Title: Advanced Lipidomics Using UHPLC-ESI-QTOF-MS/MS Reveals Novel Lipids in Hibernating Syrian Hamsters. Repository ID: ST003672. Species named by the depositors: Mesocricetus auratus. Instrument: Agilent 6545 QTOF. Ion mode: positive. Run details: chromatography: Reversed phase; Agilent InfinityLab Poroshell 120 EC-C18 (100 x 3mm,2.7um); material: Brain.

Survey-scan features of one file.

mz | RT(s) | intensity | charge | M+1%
730.504 | 288 | 5.1e2 | - | -
367.336 | 289 | 1.7e3 | 1 | 36
704.519 | 289 | 1.1e3 | 1 | 56
613.164 | 289 | 1.1e3 | - | -
614.162 | 289 | 8.7e2 | 1 | 49
112.095 | 289 | 5.6e2 | - | -
760.514 | 289 | 4.7e2 | - | -
294.206 | 289 | 4.9e2 | - | -
820.545 | 289 | 4.7e2 | - | -
384.295 | 289 | 5.0e2 | - | -
420.319 | 289 | 5.0e2 | - | -
739.543 | 290 | 4.6e2 | - | -
601.476 | 290 | 4.6e2 | - | -
612.163 | 290 | 1.7e3 | - | -
805.571 | 290 | 8.3e2 | - | -
596.509 | 290 | 9.3e2 | - | -
723.550 | 291 | 5.9e2 | - | -
717.510 | 291 | 5.8e2 | - | -
384.338 | 292 | 7.4e2 | - | -
806.567 | 292 | 6.6e2 | - | -
789.574 | 292 | 1.6e3 | - | -
703.491 | 292 | 1.2e3 | - | -
783.571 | 292 | 9.1e2 | 1 | 45
832.534 | 292 | 5.0e2 | 1 | 63
401.342 | 293 | 1.2e3 | - | -
730.537 | 293 | 5.6e2 | 1 | 52
852.632 | 293 | 5.3e2 | - | -
850.522 | 293 | 5.0e2 | - | -
761.544 | 293 | 2.1e3 | 1 | 60
781.557 | 293 | 9.5e2 | - | -
415.320 | 294 | 1.0e3 | 1 | 31
101.107 | 294 | 5.7e2 | - | -
796.546 | 294 | 1.4e3 | - | -
555.401 | 294 | 1.3e3 | 1 | 46
817.575 | 294 | 6.4e2 | - | -
782.560 | 294 | 5.5e2 | - | -
704.494 | 295 | 5.4e2 | - | -
437.352 | 295 | 4.4e2 | - | -
838.556 | 295 | 7.3e2 | 1 | 54
399.348 | 295 | 5.6e2 | - | -
163.968 | 295 | 4.8e2 | - | -
552.483 | 296 | 1.1e3 | - | -
553.486 | 296 | 6.6e2 | - | -
856.565 | 296 | 5.2e2 | - | -
419.315 | 297 | 1.4e3 | - | -
787.558 | 297 | 1.2e3 | 1 | 54
488.394 | 297 | 6.0e2 | - | -
298.347 | 297 | 5.3e2 | - | -
880.565 | 297 | 4.8e2 | - | -
388.318 | 297 | 4.6e2 | - | -
729.504 | 297 | 6.6e2 | - | -
840.569 | 297 | 6.4e2 | - | -
782.533 | 298 | 4.9e2 | - | -
580.433 | 298 | 4.9e2 | - | -
1108.530 | 299 | 1.0e3 | - | -
396.395 | 299 | 6.1e2 | - | -
1097.538 | 299 | 7.9e2 | - | -
1130.009 | 299 | 5.0e2 | 2 | 114
1141.001 | 299 | 4.6e2 | 2 | 122
1086.046 | 300 | 8.8e2 | 2 | 116
1119.019 | 300 | 5.9e2 | 2 | 120
1108.029 | 300 | 7.7e2 | 1 | 73
1097.038 | 300 | 7.3e2 | - | -
1131.010 | 301 | 4.5e2 | - | -
477.368 | 301 | 1.3e3 | - | -
824.576 | 301 | 9.5e2 | 1 | 61
508.457 | 302 | 1.1e3 | 1 | 54
860.649 | 302 | 5.1e2 | - | -
563.523 | 303 | 4.5e2 | - | -
703.490 | 303 | 4.5e2 | - | -
639.586 | 303 | 2.1e3 | - | -
657.234 | 303 | 2.0e3 | 1 | 25
1087.025 | 303 | 1.9e3 | 2 | 116
1076.032 | 303 | 1.6e3 | 2 | 114
1120.000 | 303 | 9.5e2 | 2 | 135
805.598 | 303 | 4.5e2 | - | -
1109.006 | 303 | 1.4e3 | 2 | 90
618.507 | 303 | 1.4e3 | - | -
1098.015 | 304 | 1.4e3 | 2 | 130
619.514 | 304 | 1.2e3 | - | -
602.512 | 304 | 1.1e3 | 1 | 42
1494.826 | 304 | 4.6e2 | 1 | 88
640.590 | 304 | 6.6e2 | - | -
761.546 | 305 | 1.2e3 | - | -
770.530 | 305 | 4.5e2 | - | -
529.422 | 305 | 4.7e2 | - | -
410.330 | 305 | 5.3e2 | - | -
423.341 | 306 | 1.1e3 | - | -
562.519 | 306 | 9.9e2 | - | -
213.009 | 306 | 4.7e2 | - | -
403.370 | 306 | 4.6e2 | - | -
853.626 | 306 | 4.5e2 | - | -
409.326 | 306 | 2.1e3 | - | -
591.474 | 306 | 6.2e2 | - | -
836.540 | 306 | 4.7e2 | - | -
742.540 | 306 | 4.6e2 | - | -
385.346 | 307 | 1.9e3 | - | -
829.570 | 307 | 5.1e2 | - | -
464.431 | 307 | 9.4e2 | 1 | 35
386.349 | 307 | 8.9e2 | - | -
425.304 | 307 | 5.2e2 | - | -
102.091 | 307 | 5.1e2 | - | -
437.353 | 308 | 4.8e2 | - | -
787.559 | 308 | 6.5e2 | 1 | 70
760.549 | 308 | 1.1e3 | - | -
620.517 | 308 | 5.9e2 | - | -
425.339 | 308 | 5.0e2 | - | -
583.444 | 309 | 4.8e2 | - | -
621.483 | 309 | 1.4e3 | 1 | 52
578.514 | 310 | 1.1e3 | - | -
600.494 | 310 | 5.7e2 | 1 | 57
896.559 | 311 | 7.2e2 | - | -
663.454 | 311 | 4.6e2 | - | -
811.558 | 312 | 5.3e2 | - | -
880.565 | 312 | 4.7e2 | 1 | 54
758.568 | 312 | 7.6e2 | - | -
924.013 | 312 | 4.4e2 | - | -
403.233 | 313 | 4.5e2 | - | -
790.590 | 313 | 6.5e2 | - | -
420.404 | 313 | 6.4e2 | - | -
443.346 | 313 | 5.2e2 | - | -
172.115 | 314 | 4.7e2 | - | -
105.029 | 314 | 7.4e2 | - | -
461.431 | 314 | 6.6e2 | - | -
138.128 | 315 | 7.8e2 | - | -
298.346 | 315 | 5.1e2 | - | -
520.333 | 315 | 4.9e2 | - | -
151.096 | 315 | 4.7e2 | - | -
790.557 | 316 | 4.8e2 | - | -
758.533 | 316 | 6.5e2 | 1 | 58
791.590 | 316 | 5.3e2 | - | -
750.529 | 317 | 8.3e2 | 1 | 51
178.123 | 317 | 5.7e2 | - | -
722.511 | 317 | 5.5e2 | - | -
822.555 | 317 | 4.5e2 | - | -
734.533 | 317 | 4.6e2 | - | -
124.112 | 318 | 8.2e2 | - | -
832.616 | 318 | 1.2e3 | 1 | 56
824.574 | 318 | 5.9e2 | 1 | 59
796.546 | 318 | 1.8e3 | 1 | 50
716.521 | 318 | 5.2e2 | - | -
804.536 | 319 | 7.1e2 | - | -
807.592 | 319 | 5.7e2 | - | -
788.545 | 320 | 6.1e2 | - | -
758.256 | 320 | 6.4e2 | - | -
717.229 | 321 | 5.8e2 | - | -
718.227 | 321 | 5.0e2 | - | -
757.254 | 321 | 8.2e2 | - | -
759.254 | 321 | 5.5e2 | - | -
716.228 | 322 | 1.0e3 | - | -
742.538 | 323 | 7.1e2 | - | -
640.194 | 323 | 6.6e2 | 1 | 49
429.375 | 323 | 4.5e2 | - | -
182.165 | 323 | 4.5e2 | - | -
760.549 | 324 | 1.2e3 | - | -
743.541 | 324 | 4.7e2 | - | -
782.530 | 325 | 5.2e2 | - | -
731.513 | 325 | 5.5e2 | - | -
801.582 | 325 | 1.5e3 | - | -
767.577 | 326 | 8.4e2 | 1 | 63
631.483 | 326 | 6.8e2 | 1 | 51
167.154 | 326 | 4.9e2 | - | -
816.574 | 326 | 6.5e2 | 1 | 55
834.587 | 326 | 5.2e2 | - | -
919.494 | 327 | 9.2e2 | 2 | 114
930.484 | 327 | 8.5e2 | 2 | 79
846.585 | 327 | 5.6e2 | - | -
763.560 | 327 | 6.3e2 | - | -
790.576 | 327 | 4.8e2 | - | -
762.600 | 328 | 1.7e3 | 1 | 56
636.567 | 328 | 1.3e3 | 1 | 39
732.517 | 328 | 5.4e2 | - | -
140.127 | 328 | 4.5e2 | - | -
423.336 | 328 | 6.6e2 | - | -
657.499 | 329 | 7.8e2 | - | -
806.593 | 329 | 7.9e2 | - | -
790.589 | 329 | 7.3e2 | - | -
658.508 | 329 | 7.3e2 | - | -
745.553 | 329 | 5.1e2 | - | -
815.562 | 330 | 5.9e2 | - | -
758.533 | 331 | 7.9e2 | - | -
726.545 | 331 | 5.1e2 | - | -
457.321 | 331 | 4.6e2 | - | -
744.553 | 331 | 7.1e2 | - | -
1057.431 | 331 | 5.8e2 | 2 | 103
715.511 | 331 | 5.0e2 | - | -
401.345 | 331 | 4.8e2 | - | -
1046.438 | 331 | 4.8e2 | 2 | 96
952.467 | 332 | 2.0e3 | 2 | 104
789.576 | 332 | 6.5e2 | - | -
728.600 | 332 | 5.7e2 | 1 | 60
963.457 | 332 | 2.0e3 | 2 | 71
974.448 | 332 | 9.4e2 | 1 | 54
126.111 | 332 | 8.0e2 | - | -
791.590 | 332 | 6.5e2 | - | -
766.536 | 332 | 4.9e2 | - | -
1203.732 | 332 | 1.7e3 | 1 | 75
399.325 | 332 | 1.6e3 | - | -
749.565 | 332 | 1.2e3 | 1 | 52
274.092 | 332 | 4.9e2 | - | -
